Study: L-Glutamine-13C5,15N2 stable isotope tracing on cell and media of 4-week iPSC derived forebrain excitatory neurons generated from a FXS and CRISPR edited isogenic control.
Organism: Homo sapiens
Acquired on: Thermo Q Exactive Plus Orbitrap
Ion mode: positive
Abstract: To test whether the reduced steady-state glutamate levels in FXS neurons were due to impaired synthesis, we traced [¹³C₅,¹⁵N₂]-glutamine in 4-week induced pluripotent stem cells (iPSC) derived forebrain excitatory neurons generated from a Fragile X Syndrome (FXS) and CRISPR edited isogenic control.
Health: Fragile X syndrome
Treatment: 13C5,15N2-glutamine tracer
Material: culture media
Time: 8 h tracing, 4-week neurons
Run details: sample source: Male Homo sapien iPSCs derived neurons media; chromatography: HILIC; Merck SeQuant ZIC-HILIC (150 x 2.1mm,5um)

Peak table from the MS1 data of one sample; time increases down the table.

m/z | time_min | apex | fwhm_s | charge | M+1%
258.243 | 14.10 | 4.7e4 | 27 | - | -
224.165 | 14.10 | 4.7e4 | 20 | - | -
220.206 | 14.10 | 4.4e4 | 13 | - | -
212.165 | 14.10 | 4.3e4 | 9 | - | -
230.175 | 14.10 | 4.2e4 | 32 | - | -
84.056 | 14.12 | 9.8e4 | 179 | - | -
141.077 | 14.12 | 5.9e4 | 35 | - | -
177.127 | 14.12 | 4.5e4 | 35 | - | -
228.123 | 14.12 | 4.3e4 | 29 | - | -
106.052 | 14.12 | 4.2e4 | 12 | - | -
454.870 | 14.12 | 4.1e4 | 30 | - | -
115.076 | 14.12 | 4.0e4 | 25 | - | -
297.242 | 14.12 | 3.8e4 | 16 | - | -
164.067 | 14.15 | 9.8e5 | 359 | 1 | 6
220.118 | 14.15 | 5.5e4 | 25 | - | -
215.158 | 14.15 | 5.0e4 | 122 | - | -
114.105 | 14.15 | 4.1e4 | 32 | - | -
156.991 | 14.17 | 6.9e4 | 321 | - | -
96.056 | 14.17 | 6.5e4 | 198 | - | -
177.113 | 14.17 | 5.1e4 | 39 | - | -
171.077 | 14.17 | 4.5e4 | 45 | - | -
163.033 | 14.20 | 6.3e4 | 146 | - | -
135.067 | 14.20 | 5.8e4 | 26 | - | -
191.093 | 14.20 | 4.3e4 | 32 | - | -
139.018 | 14.22 | 5.9e5 | 158 | - | -
166.065 | 14.22 | 1.5e5 | 232 | - | -
206.190 | 14.22 | 4.8e4 | 28 | - | -
180.138 | 14.22 | 4.7e4 | 22 | - | -
279.102 | 14.22 | 4.6e4 | 14 | - | -
142.061 | 14.22 | 4.3e4 | 46 | - | -
251.201 | 14.22 | 3.9e4 | 14 | - | -
113.060 | 14.25 | 5.5e4 | 101 | - | -
96.064 | 14.25 | 4.0e4 | 17 | - | -
94.046 | 14.27 | 5.6e4 | 42 | - | -
187.144 | 14.27 | 5.3e4 | 16 | - | -
194.154 | 14.27 | 5.2e4 | 88 | - | -
296.926 | 14.27 | 4.3e4 | 14 | - | -
145.170 | 14.27 | 4.0e4 | 9 | - | -
127.123 | 14.29 | 5.2e4 | 74 | - | -
209.165 | 14.29 | 4.5e4 | 20 | - | -
